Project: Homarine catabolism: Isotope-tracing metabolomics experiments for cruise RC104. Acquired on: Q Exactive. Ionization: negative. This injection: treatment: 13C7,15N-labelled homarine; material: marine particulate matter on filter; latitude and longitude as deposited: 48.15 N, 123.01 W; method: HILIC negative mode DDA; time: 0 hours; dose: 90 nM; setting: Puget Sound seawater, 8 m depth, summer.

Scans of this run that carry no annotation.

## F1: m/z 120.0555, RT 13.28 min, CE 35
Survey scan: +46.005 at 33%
up to 5%: 61.9872, 64.9845, 65.0133, 79.0289, 93.9150, 94.9916. over 30%: 120.0556.

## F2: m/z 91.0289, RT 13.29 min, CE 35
up to 5%: 55.0730, 58.9273. 5 to 30%: 50.0024, 59.9660. over 30%: 74.9895, 91.0289.

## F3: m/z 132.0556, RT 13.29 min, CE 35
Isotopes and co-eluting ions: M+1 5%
up to 5%: 66.9630, 71.0125, 79.9008, 115.0026. 5 to 30%: 64.0179, 65.0132, 77.0132, 81.0445, 88.0392, 93.0002. over 30%: 67.0289, 74.9925, 91.0290, 105.0446, 132.0557.

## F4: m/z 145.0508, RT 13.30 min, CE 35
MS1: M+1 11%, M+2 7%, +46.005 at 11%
5 to 30%: 77.0134, 79.9833, 88.9669, 93.0285, 127.1540. over 30%: 118.0400, 145.0510.

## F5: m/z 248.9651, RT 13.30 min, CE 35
up to 5%: 66.8888, 74.9926, 101.0270, 101.1316, 110.9458, 146.0690, 158.8355, 190.9746, 208.9498. 5 to 30%: 216.9611, 222.9297, 230.9551. over 30%: 248.9639.

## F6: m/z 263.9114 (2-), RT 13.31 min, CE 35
5 to 30%: 202.9469, 216.4374, 224.9534, 228.9272, 246.9373, 250.9100, 251.4225, 260.4269, 263.9128, 272.9160. over 30%: 215.9371, 216.2741, 224.9422, 225.4427, 237.9321, 238.4321, 250.9217, 259.9269.

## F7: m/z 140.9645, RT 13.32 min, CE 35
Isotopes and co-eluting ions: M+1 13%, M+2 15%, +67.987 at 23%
up to 5%: 63.9612. over 30%: 74.9926.

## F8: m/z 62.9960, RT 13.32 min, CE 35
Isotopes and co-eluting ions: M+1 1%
up to 5%: 60.9919. over 30%: 62.9961.

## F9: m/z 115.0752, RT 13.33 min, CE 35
5 to 30%: 58.0286, 71.0125, 71.0490, 73.0394. over 30%: 74.9926, 115.0753.

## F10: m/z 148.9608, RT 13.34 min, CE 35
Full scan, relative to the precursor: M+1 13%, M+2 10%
up to 5%: 75.9933, 90.9701, 106.0398. over 30%: 74.9926, 148.9609.

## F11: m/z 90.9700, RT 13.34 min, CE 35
up to 5%: 50.0024. 5 to 30%: 74.9895. over 30%: 90.9701.

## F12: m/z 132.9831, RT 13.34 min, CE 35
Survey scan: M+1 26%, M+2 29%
up to 5%: 74.9896, 91.0289, 92.9999, 106.0397, 115.0025. 5 to 30%: 74.9925. over 30%: 132.9832.

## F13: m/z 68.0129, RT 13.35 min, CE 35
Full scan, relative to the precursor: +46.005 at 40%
up to 5%: 58.9126, 64.0674, 65.9973. over 30%: 50.0024, 68.0129.

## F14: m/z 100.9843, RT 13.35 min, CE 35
5 to 30%: 56.9945, 58.0285, 60.9918, 63.9895, 63.9988, 67.9221. over 30%: 74.9926.

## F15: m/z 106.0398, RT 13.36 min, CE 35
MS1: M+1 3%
up to 5%: 72.0625, 75.9131, 76.9320. 5 to 30%: 64.0180, 65.0133. over 30%: 106.0398.

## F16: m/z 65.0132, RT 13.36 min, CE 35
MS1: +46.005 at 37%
up to 5%: 63.9612, 64.0054, 64.9690. over 30%: 65.0133.

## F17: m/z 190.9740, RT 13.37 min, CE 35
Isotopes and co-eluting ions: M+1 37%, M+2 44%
up to 5%: 72.9919, 74.9925, 90.9701, 132.9832, 150.9586, 164.9386. over 30%: 190.9741.

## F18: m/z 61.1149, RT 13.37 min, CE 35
over 30%: 60.9919.

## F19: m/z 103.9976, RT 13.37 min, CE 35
over 30%: 50.1955, 60.0078, 61.6318, 61.6355, 75.6485, 82.2571.

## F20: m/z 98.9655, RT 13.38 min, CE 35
over 30%: 68.9658, 75.9476, 76.0434.

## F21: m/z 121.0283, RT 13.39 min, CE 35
5 to 30%: 64.0918, 66.8942, 94.0286, 94.0399, 106.8474. over 30%: 65.9973, 93.0332, 94.9917, 121.0283.

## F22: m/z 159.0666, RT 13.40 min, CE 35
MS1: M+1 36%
5 to 30%: 72.9920, 76.9901, 90.0084, 91.0289, 93.0526, 97.0282, 115.0753, 118.0401, 119.0477, 135.9816, 140.9644. over 30%: 65.0133, 74.9926, 78.9176, 106.0399, 132.0556, 132.9833, 159.0666.

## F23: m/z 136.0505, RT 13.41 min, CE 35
5 to 30%: 95.0236, 95.9378, 107.8979. over 30%: 52.9045, 63.9613, 75.9160, 76.9901, 83.0764, 96.0315, 109.0394, 118.0396, 133.9841, 136.0504.

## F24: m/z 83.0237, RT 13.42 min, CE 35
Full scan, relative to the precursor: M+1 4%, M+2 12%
up to 5%: 53.9433, 58.9863, 64.0811, 65.0133, 66.0620, 66.9582, 81.0335, 81.0704. over 30%: 83.0238.

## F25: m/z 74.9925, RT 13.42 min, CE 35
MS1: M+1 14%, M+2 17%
over 30%: 74.9926.

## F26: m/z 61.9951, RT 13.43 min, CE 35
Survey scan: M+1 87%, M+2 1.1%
up to 5%: 60.9919. 5 to 30%: 61.9951. over 30%: 61.9871.

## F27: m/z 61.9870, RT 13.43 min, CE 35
5 to 30%: 61.9952. over 30%: 61.9871.

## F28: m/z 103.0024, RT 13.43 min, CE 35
5 to 30%: 76.9901. over 30%: 59.0126, 74.9925.

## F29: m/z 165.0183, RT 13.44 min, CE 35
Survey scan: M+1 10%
up to 5%: 77.0384, 79.9560. 5 to 30%: 82.0398, 90.9701, 149.0087, 165.0187. over 30%: 121.0283.

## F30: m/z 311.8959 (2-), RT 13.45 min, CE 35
5 to 30%: 218.2400, 237.4439, 259.9388, 281.9332, 285.4194, 286.4180, 298.8974, 307.9132. over 30%: 237.9431, 246.9491, 250.4343, 250.9331, 251.4328, 263.9231, 272.4293, 272.9292, 273.4286, 285.9189.

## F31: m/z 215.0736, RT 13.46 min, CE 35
up to 5%: 74.9926, 92.0494, 93.0527, 132.9834, 138.0386, 139.0422, 142.9966, 144.0000, 159.0109, 174.9405, 192.9512. 5 to 30%: 65.9571, 66.9649, 144.0082, 147.1000, 148.9610, 149.1157. over 30%: 215.0738.

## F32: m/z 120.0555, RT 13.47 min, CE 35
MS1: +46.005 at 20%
up to 5%: 59.9895, 61.9871. 5 to 30%: 65.0132. over 30%: 120.0556.

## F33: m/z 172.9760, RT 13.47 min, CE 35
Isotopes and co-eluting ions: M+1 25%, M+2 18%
up to 5%: 65.0132, 91.0289, 106.0398, 119.0239, 133.9841, 146.0348, 146.0715. 5 to 30%: 90.9701, 132.0555, 154.9466, 154.9586. over 30%: 74.9925, 132.9832, 172.9760.

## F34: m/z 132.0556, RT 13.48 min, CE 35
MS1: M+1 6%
up to 5%: 58.0287, 64.0181, 64.0565, 72.9919, 79.9424, 80.9157. 5 to 30%: 65.0132, 71.0127, 81.0445, 93.0000. over 30%: 67.0289, 74.9926, 91.0289, 105.0446, 115.0025, 132.0557.

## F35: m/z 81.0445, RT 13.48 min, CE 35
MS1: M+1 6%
up to 5%: 64.0334, 78.9578. 5 to 30%: 64.0180, 65.0133. over 30%: 81.0446.

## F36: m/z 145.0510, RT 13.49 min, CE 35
5 to 30%: 77.0132, 101.0596, 105.0307. over 30%: 118.0400, 145.0511.

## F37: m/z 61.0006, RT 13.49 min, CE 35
over 30%: 60.9919.

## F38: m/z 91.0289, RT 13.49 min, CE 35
5 to 30%: 50.0024, 75.9610, 83.9162. over 30%: 74.9896, 91.0290.

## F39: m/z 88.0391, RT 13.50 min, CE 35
5 to 30%: 59.6007, 78.8355, 79.6224, 79.6428, 79.6810. over 30%: 88.0391.

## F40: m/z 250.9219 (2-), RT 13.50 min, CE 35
5 to 30%: 74.9925, 202.9473, 216.4371, 224.4544, 224.9532, 225.4424, 228.9267, 232.9520, 237.9038, 237.9429, 250.9221, 268.9648, 294.9524. over 30%: 215.9367, 224.9420, 237.9314, 238.4322, 276.9424.

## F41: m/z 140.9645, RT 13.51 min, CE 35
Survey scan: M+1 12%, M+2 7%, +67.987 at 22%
up to 5%: 140.9645. 5 to 30%: 63.9612. over 30%: 74.9926.

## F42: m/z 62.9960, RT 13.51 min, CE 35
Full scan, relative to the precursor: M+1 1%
up to 5%: 60.9919. over 30%: 62.9961.

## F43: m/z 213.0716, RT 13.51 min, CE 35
up to 5%: 66.9648, 146.0966. 5 to 30%: 65.9684, 92.0493, 93.0527, 136.0427, 137.0462, 141.0005, 142.0040, 148.1122, 156.0113, 157.0151. over 30%: 63.9612, 64.9690, 147.0998, 149.1154.

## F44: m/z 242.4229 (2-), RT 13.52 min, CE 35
5 to 30%: 215.9434, 216.9261, 228.9447, 229.4448, 229.9153, 238.9206, 302.0366. over 30%: 74.9925, 194.9585, 207.9483, 215.5947, 216.4439, 216.9423, 228.9329, 229.4336, 229.9316, 229.9437, 242.4231.

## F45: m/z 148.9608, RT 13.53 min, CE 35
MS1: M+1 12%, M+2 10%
over 30%: 74.9925, 148.9609.

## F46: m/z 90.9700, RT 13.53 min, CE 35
up to 5%: 50.0024, 73.0713, 79.8941. 5 to 30%: 74.9895. over 30%: 90.9701.

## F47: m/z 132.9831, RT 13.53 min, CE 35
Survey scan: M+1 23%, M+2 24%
up to 5%: 72.9919, 89.0231, 93.0001, 106.0399. 5 to 30%: 71.0126, 74.9926, 115.0026. over 30%: 132.9833.

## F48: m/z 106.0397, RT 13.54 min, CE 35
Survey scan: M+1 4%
up to 5%: 59.9953, 103.9189. 5 to 30%: 64.0180, 65.0133. over 30%: 106.0398.

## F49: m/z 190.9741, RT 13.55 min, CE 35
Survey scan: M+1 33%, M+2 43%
up to 5%: 90.9702, 132.9834, 150.9586, 164.9387, 172.9634. over 30%: 190.9743.

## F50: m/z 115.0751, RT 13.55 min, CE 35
5 to 30%: 71.0126, 71.0490, 73.0395. over 30%: 74.9925, 115.0753.

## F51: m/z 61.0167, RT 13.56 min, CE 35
over 30%: 60.9919.

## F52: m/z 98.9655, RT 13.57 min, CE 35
over 30%: 77.0916, 80.9094, 82.9529.

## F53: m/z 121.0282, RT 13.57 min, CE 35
5 to 30%: 65.0134, 69.9547, 72.8916, 72.9314. over 30%: 65.9973, 93.0333, 94.9918, 121.0283.

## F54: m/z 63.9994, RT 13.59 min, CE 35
up to 5%: 63.9612. 5 to 30%: 63.9995. over 30%: 63.9914.

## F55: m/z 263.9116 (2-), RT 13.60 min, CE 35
5 to 30%: 203.4476, 216.4374, 216.7343, 224.9538, 228.9267, 238.4324, 246.9368, 250.9101, 251.4225, 259.4278, 263.9118. over 30%: 202.9474, 215.9371, 224.9424, 225.4424, 237.9323, 250.9219, 259.9267.

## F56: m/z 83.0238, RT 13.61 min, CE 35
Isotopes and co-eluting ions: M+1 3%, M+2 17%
up to 5%: 52.9164, 65.0134, 66.9580, 75.8726. over 30%: 83.0239.

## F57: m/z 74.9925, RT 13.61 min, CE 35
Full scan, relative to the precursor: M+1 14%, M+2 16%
over 30%: 74.9926.

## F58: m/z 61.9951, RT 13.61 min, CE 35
up to 5%: 60.9919. 5 to 30%: 61.9952. over 30%: 61.9872.

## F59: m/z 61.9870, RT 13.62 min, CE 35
5 to 30%: 61.9952. over 30%: 61.9872.

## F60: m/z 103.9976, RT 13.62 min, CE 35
5 to 30%: 69.8857. over 30%: 60.0079, 75.9934.
